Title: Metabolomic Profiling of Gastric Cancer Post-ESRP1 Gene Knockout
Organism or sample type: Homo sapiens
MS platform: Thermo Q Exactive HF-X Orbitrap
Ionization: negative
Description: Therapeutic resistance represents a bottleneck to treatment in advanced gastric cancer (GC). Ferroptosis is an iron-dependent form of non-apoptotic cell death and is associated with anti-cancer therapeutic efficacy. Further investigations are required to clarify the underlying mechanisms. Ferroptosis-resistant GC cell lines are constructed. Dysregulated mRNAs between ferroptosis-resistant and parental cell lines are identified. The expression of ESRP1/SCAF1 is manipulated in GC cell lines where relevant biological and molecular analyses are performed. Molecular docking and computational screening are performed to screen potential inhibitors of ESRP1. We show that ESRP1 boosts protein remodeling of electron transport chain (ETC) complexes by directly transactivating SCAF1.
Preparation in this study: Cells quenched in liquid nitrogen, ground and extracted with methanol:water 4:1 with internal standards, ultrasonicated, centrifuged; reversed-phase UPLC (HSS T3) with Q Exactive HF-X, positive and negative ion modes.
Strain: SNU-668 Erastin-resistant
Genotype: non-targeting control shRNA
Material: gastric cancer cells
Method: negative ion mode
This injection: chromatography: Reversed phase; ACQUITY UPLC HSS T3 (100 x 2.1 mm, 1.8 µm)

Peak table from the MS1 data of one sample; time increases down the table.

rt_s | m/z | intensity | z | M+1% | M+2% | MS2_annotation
1 | 336.858 | 2.6e7 | - | - | - |
1 | 326.830 | 1.4e7 | - | - | - |
1 | 316.801 | 6.9e6 | - | - | - |
1 | 132.867 | 5.3e6 | - | - | - |
1 | 328.826 | 4.5e6 | - | - | - |
1 | 190.928 | 6.6e7 | - | - | - |
1 | 146.938 | 2.2e7 | 1 | 2 | - |
1 | 308.864 | 2.1e7 | 1 | 7 | 8 |
1 | 298.835 | 1.1e7 | - | - | - |
1 | 123.945 | 5.7e6 | - | - | - |
1 | 103.919 | 4.6e6 | - | - | - |
1 | 188.932 | 4.4e6 | - | - | - |
1 | 197.889 | 4.2e6 | - | - | - |
1 | 318.798 | 4.0e6 | - | - | - |
2 | 160.841 | 2.7e7 | 1 | 3 | 99 |
2 | 164.835 | 8.7e6 | 1 | 3 | 10 |
2 | 189.857 | 6.3e6 | - | - | - |
3 | 91.003 | 3.8e7 | - | - | - |
3 | 116.927 | 2.9e7 | - | - | - |
4 | 205.839 | 1.3e7 | - | - | - |
4 | 207.836 | 1.2e7 | - | - | - |
4 | 209.833 | 4.0e6 | - | - | - |
4 | 197.807 | 3.7e7 | 1 | 2 | 49 |
4 | 195.810 | 3.0e7 | 1 | 2 | - |
4 | 201.801 | 4.1e6 | - | - | - |
4 | 148.949 | 5.4e6 | - | - | - |
6 | 116.927 | 5.9e7 | 1 | 0 | 3 |
6 | 117.928 | 7.0e6 | - | - | - |
6 | 91.003 | 4.1e7 | - | - | - |
6 | 115.920 | 5.1e6 | - | - | - |
8 | 96.959 | 6.8e6 | - | - | - |
10 | 91.003 | 3.8e7 | - | - | - |
11 | 96.959 | 6.6e6 | - | - | - |
13 | 116.927 | 2.1e7 | - | - | - |
13 | 91.003 | 3.7e7 | - | - | - |
14 | 158.978 | 8.3e6 | - | - | - |
14 | 91.003 | 3.8e7 | - | - | - |
16 | 89.023 | 1.5e7 | - | - | - |
21 | 89.023 | 1.5e7 | - | - | - |
22 | 96.959 | 6.6e6 | - | - | - |
23 | 91.003 | 4.0e7 | - | - | - |
23 | 138.920 | 4.4e6 | 1 | 2 | 69 |
24 | 148.949 | 1.5e7 | 1 | 1 | 42 |
24 | 158.978 | 3.6e7 | 1 | 2 | 14 |
24 | 272.959 | 1.1e7 | 1 | 25 | 26 |
24 | 262.930 | 6.1e6 | 1 | 27 | 62 |
24 | 159.978 | 4.3e6 | 1 | 14 | - |
25 | 226.966 | 1.5e7 | 1 | 14 | 14 |
25 | 130.983 | 5.0e6 | 1 | 12 | 14 |
25 | 294.953 | 9.4e6 | 1 | 16 | 15 |
25 | 362.941 | 9.0e6 | 1 | 17 | 13 |
25 | 248.960 | 1.8e7 | 1 | 5 | 1 |
25 | 316.948 | 1.2e7 | 1 | 5 | - |
25 | 180.972 | 1.1e7 | 1 | 3 | - |
25 | 332.922 | 6.3e6 | 1 | 7 | 8 |
25 | 384.935 | 5.0e6 | - | - | - |
25 | 400.909 | 3.9e6 | - | - | - |
25 | 112.985 | 9.0e7 | 1 | 2 | - |
25 | 254.926 | 1.1e7 | - | - | - |
25 | 322.914 | 6.2e6 | - | - | - |
25 | 264.934 | 5.7e6 | - | - | - |
25 | 213.085 | 5.5e6 | 1 | 9 | - |
25 | 338.887 | 4.6e6 | - | - | - |
25 | 145.097 | 4.5e6 | 1 | 9 | - |
26 | 164.956 | 3.0e7 | 1 | 1 | 1 |
26 | 128.959 | 1.0e7 | 1 | 2 | 7 |
26 | 232.944 | 7.4e6 | - | - | - |
26 | 270.900 | 5.3e6 | - | - | - |
26 | 96.969 | 1.2e8 | - | - | - |
26 | 244.897 | 5.0e6 | - | - | - |
26 | 180.930 | 4.6e6 | - | - | - |
26 | 102.956 | 3.7e7 | - | - | - |
26 | 92.927 | 3.5e7 | - | - | - |
26 | 104.953 | 1.3e7 | - | - | - |
27 | 94.924 | 4.6e7 | - | - | - |
27 | 118.930 | 9.3e6 | - | - | - |
27 | 222.049 | 5.1e6 | - | - | - |
27 | 104.034 | 2.2e7 | 1 | 3 | - |
27 | 108.901 | 2.0e7 | - | - | - |
27 | 110.898 | 1.3e7 | - | - | - |
27 | 161.993 | 5.8e6 | - | - | - |
27 | 189.004 | 4.2e6 | - | - | - |
28 | 92.927 | 8.5e7 | - | - | - |
28 | 154.061 | 6.7e7 | 1 | 7 | - |
28 | 131.045 | 5.1e7 | 1 | 5 | - |
28 | 189.988 | 3.9e6 | - | - | - |
28 | 113.035 | 3.9e6 | - | - | - |
28 | 132.029 | 5.8e7 | 1 | 5 | 1 |
28 | 145.061 | 3.5e7 | 1 | 6 | - |
28 | 168.042 | 2.4e7 | - | - | - |
28 | 80.974 | 2.0e7 | - | - | - |
28 | 218.035 | 1.7e7 | 1 | 6 | 32 |
28 | 215.032 | 1.6e7 | 1 | 6 | 35 |
28 | 118.050 | 1.5e7 | 1 | 4 | - |
28 | 82.971 | 8.8e6 | - | - | - |
28 | 161.056 | 5.3e6 | - | - | - |
28 | 88.039 | 4.7e6 | - | - | - |
28 | 214.048 | 4.2e6 | - | - | - | C5H13NO6P-
29 | 96.969 | 1.4e8 | - | - | - |
29 | 146.045 | 1.2e8 | 1 | 6 | 1 |
